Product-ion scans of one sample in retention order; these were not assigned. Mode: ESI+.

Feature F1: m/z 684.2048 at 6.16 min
428.900 100
340.963 44
355.029 19
267.040 5
666.794 3
615.998 3
221.169 2
281.135 2
410.304 2
502.854 2
207.176 2
468.398 2
285.045 1
384.319 1

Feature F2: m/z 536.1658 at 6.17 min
518.725 100
281.020 56
502.810 36
519.249 18
467.702 4
221.129 3
296.952 3
327.040 2
503.390 2
517.532 2
436.474 1
299.270 1
279.081 1
207.143 1

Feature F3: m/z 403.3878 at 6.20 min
334.953 100
385.228 42
276.859 33
356.808 28
189.933 24
329.042 23
284.276 21
386.091 18
358.986 14
245.166 13
335.848 11
320.992 10
205.134 6
313.312 6

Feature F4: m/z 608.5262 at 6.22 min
591.181 100
540.747 25
539.881 22
573.526 19
311.370 9
335.361 9
337.329 7
473.040 7
547.401 5
313.317 5
309.311 4
394.961 4
329.953 3
561.909 2

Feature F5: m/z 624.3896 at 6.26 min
439.266 100
221.024 14
555.953 11
184.163 8
369.243 6
556.630 5
463.460 5
503.086 5
424.193 4
327.131 4
381.315 3
607.134 2
294.955 2
361.421 2

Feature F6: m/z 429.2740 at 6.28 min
173.018 100
341.054 39
371.267 27
156.075 11
115.112 11
132.008 10
360.970 4
302.975 2
382.736 2
411.189 2
292.884 1
309.136 1

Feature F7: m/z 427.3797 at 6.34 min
268.839 100
129.027 59
369.150 52
287.062 38
171.111 33
111.135 20
409.197 19
358.999 13
344.919 8
291.042 5
324.801 5
129.952 4
301.309 4
203.057 4

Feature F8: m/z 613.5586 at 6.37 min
357.153 100
358.100 79
356.045 78
354.983 29
374.055 26
545.013 25
340.340 17
595.725 13
267.956 11
477.279 10
579.830 8
221.273 6
313.320 5
281.949 5

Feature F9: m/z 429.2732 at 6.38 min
173.008 100
340.948 61
371.254 24
156.064 13
115.019 12
132.067 12
292.902 5
302.880 5
360.967 5
411.795 1
413.053 1

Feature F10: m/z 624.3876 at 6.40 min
439.221 100
556.145 31
606.535 19
503.277 12
607.514 11
351.331 9
325.186 5
356.962 4
283.230 4
327.271 4
423.947 4
353.233 3
566.321 3
439.818 2

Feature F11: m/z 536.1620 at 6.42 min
518.749 100
280.962 54
502.846 39
519.310 6
298.796 4
468.028 3
517.676 2
296.859 2
221.186 1
453.982 1
223.263 1

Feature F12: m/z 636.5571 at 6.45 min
601.491 100
619.424 85
568.905 28
339.297 22
454.724 19
618.465 19
341.364 15
365.277 12
583.049 10
489.229 10
426.961 6
589.768 6
495.273 3
163.000 3

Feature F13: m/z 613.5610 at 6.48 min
357.978 100
357.014 100
356.083 71
476.742 36
354.944 33
544.966 22
578.545 18
494.385 14
342.140 11
529.096 10
269.053 9
314.203 8
267.045 8
283.281 7

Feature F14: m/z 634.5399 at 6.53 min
619.497 100
601.444 44
568.138 41
618.665 28
339.182 26
600.776 21
494.268 10
365.347 9
500.468 9
337.314 7
474.322 6
576.146 6
341.406 6
469.214 6

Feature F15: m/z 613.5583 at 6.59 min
357.965 100
357.109 68
355.985 65
354.970 39
544.840 32
476.889 16
596.339 13
462.876 10
269.185 9
341.296 8
284.346 7
313.279 7
372.420 7
553.077 6

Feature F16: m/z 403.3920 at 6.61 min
334.921 100
385.236 46
284.284 39
190.014 34
266.948 27
328.745 22
277.105 21
296.934 16
317.967 15
342.967 13
385.985 12
200.997 12
357.130 11
283.237 8

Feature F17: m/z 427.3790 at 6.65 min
268.913 100
287.126 43
129.060 42
358.863 18
409.282 16
315.222 7
290.824 5
141.121 5
268.090 5
251.261 4
301.245 3
231.216 3
233.242 2
342.004 2

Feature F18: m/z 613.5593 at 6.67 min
357.098 100
358.040 80
356.123 49
544.872 23
355.015 20
313.320 16
595.495 13
476.769 10
578.571 10
339.269 9
580.185 9
341.168 8
281.980 8
596.229 8

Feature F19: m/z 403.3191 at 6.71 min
334.763 100
328.855 23
267.035 22
189.928 20
367.363 18
385.284 13
259.174 8
342.915 8
279.230 8
320.903 6
175.052 6
296.777 6
358.420 5
386.225 4

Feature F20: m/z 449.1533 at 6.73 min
236.012 100
380.853 15
313.053 10
433.061 7
403.071 6
299.120 5
288.866 5
431.003 5
367.123 3
388.945 2
413.903 2
391.089 2
432.366 2
440.053 1

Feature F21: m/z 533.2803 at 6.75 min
464.841 100
396.767 43
472.528 15
515.135 14
372.727 10
314.227 7
405.051 6
409.956 6
491.411 6
434.000 4
332.818 3
487.909 3
387.727 3
194.909 3

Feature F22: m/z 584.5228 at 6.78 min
515.899 100
516.719 67
567.190 64
311.353 41
493.474 34
447.814 32
313.374 26
285.263 23
566.456 21
537.779 16
465.326 14
539.327 13
549.597 13
381.407 13

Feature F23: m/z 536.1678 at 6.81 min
518.745 100
281.029 45
502.975 43
298.738 6
467.821 4
489.826 1
399.802 1
502.164 1

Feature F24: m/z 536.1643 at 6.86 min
518.737 100
280.958 53
502.908 39
519.247 7
298.887 6
467.815 3
298.162 2
221.027 2
489.688 1
296.950 1

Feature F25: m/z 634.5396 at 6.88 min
617.490 100
599.343 27
566.880 20
565.938 19
574.638 14
497.919 13
373.860 7
605.960 6
565.312 6
489.421 6
336.954 5
184.139 4
396.319 4
602.455 3

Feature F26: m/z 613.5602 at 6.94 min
355.973 100
357.052 98
358.071 86
355.076 44
544.851 39
476.447 23
282.049 20
267.015 20
486.920 15
268.112 13
579.829 12
314.367 12
596.396 12
565.726 8

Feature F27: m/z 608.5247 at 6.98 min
591.258 100
540.824 36
573.586 23
472.947 18
311.316 15
522.830 13
337.138 12
471.918 11
563.733 11
265.315 7
262.859 6
484.410 6
539.692 6
525.954 6

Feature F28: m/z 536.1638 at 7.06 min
518.772 100
281.072 63
502.895 39
467.899 3
298.829 2
415.165 1
297.089 1
360.829 1

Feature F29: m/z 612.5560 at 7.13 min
356.994 100
354.916 54
355.982 51
595.328 15
544.809 12
339.208 11
282.107 9
313.317 6
577.472 6
269.031 5
341.120 4
221.143 4
594.489 4
370.956 4

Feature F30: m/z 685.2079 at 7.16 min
429.925 100
428.962 44
342.020 22
341.123 18
355.082 12
356.072 11
268.083 8
411.306 8
616.812 7
666.996 5
325.109 5
266.816 5
446.144 4
625.254 4

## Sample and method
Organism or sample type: Mus musculus
Mass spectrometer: LTQ-FT Thermo Scientific
Study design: Lipid droplets were isolated from hepatocytes of mice that were fed normal chow, fasted, or fed a high-fat diet. Lipidomic profiles of triacylglycerols and phospholipids were compared to see how nutritional stress changes the lipid droplet lipidome.
Material: hepatocyte lipid droplets
Treatment: fasted, normal chow diet
Genotype: wild type
Method: TG positive mode LC-MS, LTQ ion trap
Dataset: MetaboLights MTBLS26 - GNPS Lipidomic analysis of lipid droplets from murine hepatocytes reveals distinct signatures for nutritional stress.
